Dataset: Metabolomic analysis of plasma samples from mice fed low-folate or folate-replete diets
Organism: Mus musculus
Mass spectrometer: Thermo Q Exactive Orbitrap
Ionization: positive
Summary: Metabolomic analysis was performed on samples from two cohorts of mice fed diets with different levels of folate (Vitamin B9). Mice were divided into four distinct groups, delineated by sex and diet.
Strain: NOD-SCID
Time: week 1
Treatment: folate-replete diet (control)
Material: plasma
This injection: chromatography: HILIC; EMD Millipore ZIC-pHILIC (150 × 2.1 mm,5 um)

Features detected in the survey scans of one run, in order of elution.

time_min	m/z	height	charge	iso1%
6.21	119.035	1.8e5	-	-
6.21	434.334	1.6e5	-	-
6.21	89.728	1.5e5	-	-
6.21	84.506	1.4e5	-	-
6.21	92.639	1.2e5	-	-
6.21	87.622	1.2e5	-	-
6.23	235.165	1.0e6	-	-
6.23	134.081	4.0e5	-	-
6.23	212.086	3.9e5	-	-
6.23	148.060	3.8e5	-	-
6.23	132.108	3.8e5	-	-
6.23	137.051	3.3e5	-	-
6.23	502.158	2.9e5	-	-
6.23	798.598	2.4e5	-	-
6.23	746.567	2.3e5	-	-
6.23	89.729	2.1e5	-	-
6.23	801.617	2.1e5	-	-
6.23	139.050	1.9e5	-	-
6.23	227.103	1.6e5	-	-
6.25	118.053	1.1e6	-	-
6.25	212.106	3.9e5	-	-
6.25	123.117	2.8e5	-	-
6.27	185.165	1.2e6	-	-
6.27	895.777	4.7e5	-	-
6.27	170.096	4.6e5	-	-
6.27	110.071	2.8e5	-	-
6.27	245.150	2.7e5	-	-
6.27	758.496	2.2e5	-	-
6.29	118.093	6.5e5	-	-
6.29	287.196	3.3e5	-	-
6.29	370.354	2.9e5	-	-
6.29	133.035	2.8e5	-	-
6.29	92.639	1.7e5	-	-
6.31	84.508	7.0e5	-	-
6.31	87.175	4.3e5	-	-
6.31	796.582	2.9e5	-	-
6.31	92.045	2.7e5	-	-
6.31	820.583	2.2e5	-	-
6.31	87.287	2.1e5	-	-
6.31	829.554	1.8e5	-	-
6.31	87.623	1.5e5	-	-
6.31	208.154	1.2e5	-	-
6.31	78.174	1.1e5	-	-
6.31	98.984	9.3e4	-	-
6.33	87.399	1.0e6	-	-
6.33	877.766	4.8e5	-	-
6.33	927.351	3.7e5	-	-
6.33	291.155	3.6e5	-	-
6.33	151.065	2.3e5	-	-
6.33	796.523	2.1e5	-	-
6.33	812.672	1.9e5	-	-
6.33	272.150	1.7e5	-	-
6.33	353.207	1.2e5	-	-
6.35	143.073	8.0e5	-	-
6.35	151.058	5.0e5	-	-
6.35	115.054	4.8e5	-	-
6.35	87.026	3.7e5	-	-
6.35	134.031	3.3e5	-	-
6.35	766.572	2.9e5	-	-
6.35	265.154	2.0e5	-	-
6.35	84.081	1.9e5	-	-
6.35	133.027	1.8e5	-	-
6.37	189.067	4.3e5	-	-
6.37	207.104	4.0e5	-	-
6.37	785.648	3.8e5	-	-
6.37	896.780	3.4e5	-	-
6.37	186.124	3.0e5	-	-
6.37	871.277	2.7e5	-	-
6.37	171.063	2.3e5	-	-
6.37	185.077	2.2e5	-	-
6.37	111.059	2.0e5	-	-
6.37	770.566	1.7e5	-	-
6.37	188.100	1.6e5	-	-
6.37	689.557	1.1e5	-	-
6.39	188.061	1.1e6	-	-
6.39	130.065	7.8e5	-	-
6.39	117.057	6.2e5	-	-
6.39	107.065	4.6e5	-	-
6.39	205.105	3.5e5	-	-
6.39	119.068	3.2e5	-	-
6.39	151.055	2.6e5	-	-
6.39	211.980	2.0e5	-	-
6.39	131.090	1.8e5	-	-
6.39	422.184	1.6e5	-	-
6.39	84.731	9.0e4	-	-
6.41	765.225	6.0e5	-	-
6.41	188.138	5.3e5	-	-
6.41	142.065	4.8e5	-	-
6.41	168.069	4.0e5	-	-
6.41	89.618	3.7e5	-	-
6.41	84.620	3.5e5	-	-
6.41	733.556	3.4e5	-	-
6.41	439.220	3.0e5	-	-
6.41	90.177	2.8e5	-	-
6.41	771.239	2.7e5	-	-
6.41	877.432	2.5e5	-	-
6.41	108.060	1.9e5	-	-
6.41	90.290	1.6e5	-	-
6.41	217.107	1.4e5	-	-
6.41	184.069	1.4e5	-	-
6.41	587.308	1.4e5	-	-
6.41	92.844	1.2e5	-	-
6.43	155.069	1.2e6	-	-
6.43	243.053	9.0e5	-	-
6.43	249.061	6.3e5	-	-
6.43	140.044	5.7e5	-	-
6.43	84.283	4.6e5	-	-
6.43	735.571	4.2e5	-	-
6.43	416.185	3.9e5	-	-
6.43	253.007	3.0e5	-	-
6.43	150.010	2.8e5	-	-
6.43	794.603	2.8e5	-	-
6.43	74.023	2.1e5	-	-
6.43	829.752	2.0e5	-	-
6.43	280.138	1.1e5	-	-
6.45	158.068	1.2e6	-	-
6.45	369.351	7.1e5	-	-
6.45	896.111	7.1e5	3	85
6.45	757.555	6.2e5	-	-
6.45	189.067	6.1e5	-	-
6.45	160.076	4.8e5	-	-
6.45	206.095	4.7e5	-	-
6.45	150.065	4.5e5	-	-
6.45	800.614	4.3e5	1	67
6.45	410.104	3.0e5	-	-
6.45	87.063	2.8e5	-	-
6.45	219.195	1.7e5	-	-
6.45	396.168	1.0e5	-	-
6.46	820.265	9.9e5	1	60
6.46	525.374	4.1e5	-	-
6.46	836.410	2.7e5	-	-
6.46	267.134	2.7e5	-	-
6.46	157.072	2.5e5	-	-
6.46	208.191	2.4e5	-	-
6.46	144.044	2.2e5	-	-
6.46	81.045	2.1e5	-	-
6.46	205.110	2.1e5	-	-
6.46	155.075	2.0e5	-	-
6.46	89.842	1.9e5	-	-
6.46	272.198	1.6e5	-	-
6.46	371.315	1.4e5	-	-
6.48	768.587	2.3e5	-	-
6.48	150.077	2.1e5	-	-
6.48	150.108	1.9e5	-	-
6.48	203.139	1.5e5	-	-
6.50	155.045	9.9e5	-	-
6.50	212.175	2.7e5	-	-
6.50	231.143	1.9e5	-	-
6.52	365.207	3.1e5	-	-
6.52	206.095	2.6e5	-	-
6.52	766.229	2.6e5	-	-
6.52	90.177	2.4e5	-	-
6.52	176.128	2.3e5	-	-
6.52	745.218	2.2e5	-	-
6.52	379.203	1.9e5	-	-
6.52	218.175	1.6e5	-	-
6.52	90.290	1.4e5	-	-
6.52	208.154	1.3e5	-	-
6.54	282.119	1.2e6	1	17
6.54	815.631	3.7e5	-	-
6.54	155.107	3.3e5	-	-
6.54	130.123	1.8e5	-	-
6.54	267.109	1.0e5	-	-
6.56	239.139	7.6e5	-	-
6.56	222.125	1.8e5	-	-
6.58	312.111	3.1e5	-	-
6.58	400.244	2.7e5	-	-
6.58	232.174	1.6e5	-	-
6.58	839.633	1.3e5	-	-
6.60	212.084	5.1e5	-	-
6.60	257.149	2.3e5	-	-
6.60	843.070	2.1e5	-	-
6.60	187.108	2.0e5	-	-
6.60	171.138	1.8e5	-	-
6.60	229.191	1.6e5	-	-
6.60	180.102	9.2e4	-	-
6.62	212.013	2.5e5	-	-
6.62	214.144	1.5e5	-	-
6.62	173.137	1.0e5	-	-
6.64	835.743	6.7e5	-	-
6.64	212.103	3.7e5	-	-
6.64	878.437	3.4e5	-	-
6.64	171.076	2.4e5	-	-
6.64	893.147	2.3e5	-	-
6.64	135.107	2.1e5	-	-
6.64	312.120	1.6e5	-	-
6.64	350.101	1.2e5	-	-
6.64	150.121	1.2e5	-	-
6.66	497.134	6.1e5	-	-
6.66	455.180	6.0e5	-	-
6.66	212.106	5.0e5	-	-
6.66	199.064	3.4e5	-	-
6.66	245.096	2.8e5	-	-
6.66	126.055	2.7e5	-	-
6.66	871.275	2.2e5	-	-
6.66	116.115	1.1e5	-	-
6.68	118.116	3.5e5	-	-
6.68	519.116	3.3e5	-	-
6.68	143.082	1.8e5	-	-
6.68	282.048	1.5e5	-	-
6.68	318.191	1.4e5	-	-
6.68	126.066	1.4e5	-	-
6.68	149.060	1.3e5	-	-
6.68	910.935	1.3e5	-	-
6.68	840.733	1.2e5	-	-
6.70	231.170	1.1e6	-	-
6.70	172.060	6.8e5	-	-
6.70	144.066	3.9e5	-	-
6.70	186.076	3.1e5	-	-
6.70	129.066	2.5e5	-	-
6.70	824.555	2.3e5	-	-
6.70	423.183	2.2e5	-	-
6.70	222.097	2.1e5	-	-
6.70	744.553	1.7e5	-	-
6.70	195.123	1.2e5	-	-
6.72	166.086	6.2e5	-	-
6.72	196.072	5.4e5	-	-
6.72	213.094	4.2e5	-	-
6.72	619.184	1.8e5	-	-
6.72	231.124	1.8e5	-	-
6.72	245.161	1.3e5	-	-
6.74	112.087	7.9e5	-	-
6.74	211.069	6.6e5	-	-
6.74	204.087	5.3e5	-	-
6.74	194.085	5.2e5	-	-
6.74	237.911	2.4e5	-	-
6.74	615.183	2.3e5	-	-
6.74	115.075	1.4e5	-	-
6.74	342.118	1.4e5	-	-
6.74	837.547	1.1e5	-	-
6.76	266.075	8.7e5	-	-
6.76	119.016	7.1e5	-	-
6.76	811.666	4.0e5	-	-
6.76	244.079	4.0e5	-	-
6.76	228.134	3.2e5	-	-
6.76	150.112	3.1e5	-	-
6.76	87.063	2.2e5	-	-
6.76	746.568	2.2e5	-	-
6.76	359.145	1.7e5	-	-
6.76	893.289	1.7e5	-	-
6.78	140.047	4.1e5	-	-
6.78	878.604	2.8e5	-	-
6.78	873.848	2.5e5	-	-
6.78	864.574	1.8e5	-	-
6.78	135.096	1.8e5	-	-
6.78	152.082	1.8e5	-	-
6.78	213.113	1.5e5	-	-
6.78	430.380	1.4e5	-	-
6.78	327.116	1.3e5	-	-
6.78	860.613	1.1e5	-	-
6.80	90.091	1.0e6	-	-
6.80	229.155	5.6e5	-	-
6.80	113.107	3.6e5	-	-
6.80	522.355	3.0e5	-	-
6.80	212.081	2.4e5	-	-
6.80	829.553	2.0e5	-	-
6.80	134.060	1.6e5	-	-
6.80	125.107	1.6e5	-	-
6.80	384.221	1.5e5	-	-
6.80	147.984	1.2e5	-	-
6.82	354.156	5.4e5	-	-
6.82	74.096	3.0e5	-	-
6.82	359.111	2.4e5	-	-
6.82	134.081	2.3e5	-	-
6.82	836.544	2.0e5	-	-
6.82	315.166	1.7e5	-	-
6.82	240.142	1.3e5	-	-
6.82	162.130	1.2e5	-	-
6.84	95.060	1.0e6	-	-
6.84	614.180	7.6e5	-	-
6.84	286.076	7.3e5	-	-
6.84	322.187	5.8e5	-	-
6.84	196.100	5.6e5	-	-
6.84	291.031	4.8e5	-	-
6.84	139.006	3.8e5	-	-
6.84	769.658	3.5e5	-	-
6.84	190.107	3.2e5	-	-
6.84	89.618	2.7e5	-	-
6.84	774.596	2.7e5	-	-
6.84	90.177	2.3e5	-	-
6.84	118.108	2.2e5	-	-
6.84	87.287	2.0e5	-	-
6.84	405.199	1.8e5	-	-
6.84	116.115	1.5e5	-	-
6.84	422.184	1.3e5	-	-
6.86	290.177	5.3e5	-	-
6.86	878.269	4.6e5	-	-
6.86	842.735	4.0e5	-	-
6.86	754.217	3.8e5	1	54
6.86	87.175	3.6e5	-	-
6.86	729.868	3.1e5	-	-
6.86	877.602	2.6e5	-	-
6.86	93.045	1.9e5	-	-
6.86	285.079	1.9e5	-	-
6.86	217.068	1.9e5	-	-
6.86	289.180	1.4e5	-	-
6.86	157.083	1.3e5	-	-
6.88	233.915	8.8e5	-	-
6.88	140.047	8.0e5	-	-
6.88	118.157	7.9e5	-	-
6.88	383.217	6.0e5	-	-
6.88	114.055	5.4e5	-	-
6.88	188.128	4.8e5	-	-
6.88	120.127	4.4e5	-	-
6.88	118.131	2.7e5	-	-
6.88	241.998	2.6e5	-	-
6.88	186.160	2.5e5	-	-
6.88	224.113	2.1e5	-	-
6.88	113.071	1.9e5	-	-
6.88	74.060	1.9e5	-	-
6.88	888.568	1.8e5	-	-
6.88	656.168	1.7e5	-	-
6.88	150.121	1.2e5	-	-
6.89	118.129	5.1e5	-	-
6.89	280.139	4.5e5	-	-
6.89	376.252	3.1e5	-	-
6.89	824.555	2.6e5	-	-
6.89	118.137	2.3e5	-	-
6.89	142.086	1.5e5	-	-
6.91	139.045	6.0e5	-	-
6.91	201.087	5.1e5	-	-
6.91	377.183	2.1e5	-	-
6.91	770.566	1.7e5	-	-
6.91	172.153	1.5e5	-	-
6.93	878.103	3.5e5	-	-
6.93	218.114	3.4e5	-	-
6.93	240.095	3.3e5	-	-
6.93	89.618	2.8e5	-	-
6.93	856.580	2.7e5	-	-
6.93	135.096	2.2e5	-	-
6.93	105.954	1.7e5	-	-
6.93	141.057	1.7e5	-	-
6.93	89.729	1.4e5	-	-
6.93	864.576	1.3e5	-	-
6.95	769.157	7.9e5	-	-
6.95	768.907	7.6e5	-	-
6.95	768.656	4.4e5	-	-
6.95	188.103	3.0e5	-	-
6.95	180.077	2.4e5	-	-
6.95	157.097	1.2e5	-	-
6.97	212.086	5.5e5	-	-
6.97	245.077	3.9e5	-	-
6.97	194.118	3.7e5	-	-
6.97	159.076	3.7e5	-	-
6.97	209.056	3.2e5	-	-
6.97	657.202	3.0e5	-	-
6.97	746.603	1.6e5	-	-
6.97	290.269	1.5e5	-	-
6.99	187.058	6.6e5	-	-
6.99	74.024	4.2e5	-	-
6.99	197.129	3.4e5	-	-
6.99	871.560	1.3e5	-	-
6.99	218.158	1.3e5	-	-
7.01	871.132	1.1e6	-	-
7.01	212.177	2.5e5	-	-
7.01	90.177	2.3e5	-	-
7.01	182.102	2.2e5	-	-
7.01	479.222	1.5e5	-	-
7.01	420.332	1.4e5	-	-
7.01	217.107	1.3e5	-	-
7.01	87.623	1.3e5	-	-
7.01	791.622	1.0e5	-	-
7.01	140.118	1.0e5	-	-
7.03	870.417	8.4e5	1	39
7.03	111.055	5.1e5	-	-
7.03	854.840	3.7e5	-	-
7.03	729.367	3.5e5	-	-
7.03	870.274	2.8e5	-	-
7.03	212.081	1.9e5	-	-
7.05	217.155	6.5e5	-	-
7.05	135.097	2.4e5	-	-
7.05	835.117	2.3e5	-	-
7.05	378.085	1.8e5	-	-
7.05	831.568	1.2e5	-	-
7.07	166.072	5.0e5	-	-
7.07	262.148	4.1e5	-	-
7.07	764.244	3.8e5	-	-
7.07	970.809	3.1e5	-	-
7.07	212.015	2.2e5	-	-
7.07	192.131	1.5e5	-	-
7.07	136.076	1.5e5	-	-
7.07	820.581	1.3e5	-	-
7.07	522.356	1.3e5	-	-
7.09	968.361	5.5e5	-	-
7.09	769.407	4.5e5	-	-
7.09	257.075	2.9e5	-	-
7.09	115.075	1.4e5	-	-
7.11	84.081	6.4e5	-	-
7.11	229.118	5.2e5	-	-
7.11	92.732	1.6e5	-	-
7.11	172.097	1.3e5	-	-
7.13	129.102	9.3e5	-	-
7.13	871.274	6.7e5	-	-
7.13	201.052	3.6e5	-	-
7.13	87.287	1.6e5	-	-
7.13	192.074	1.4e5	-	-
7.15	118.053	3.0e5	-	-
7.15	123.117	2.5e5	-	-
7.15	178.107	2.5e5	-	-
7.15	87.063	2.1e5	-	-
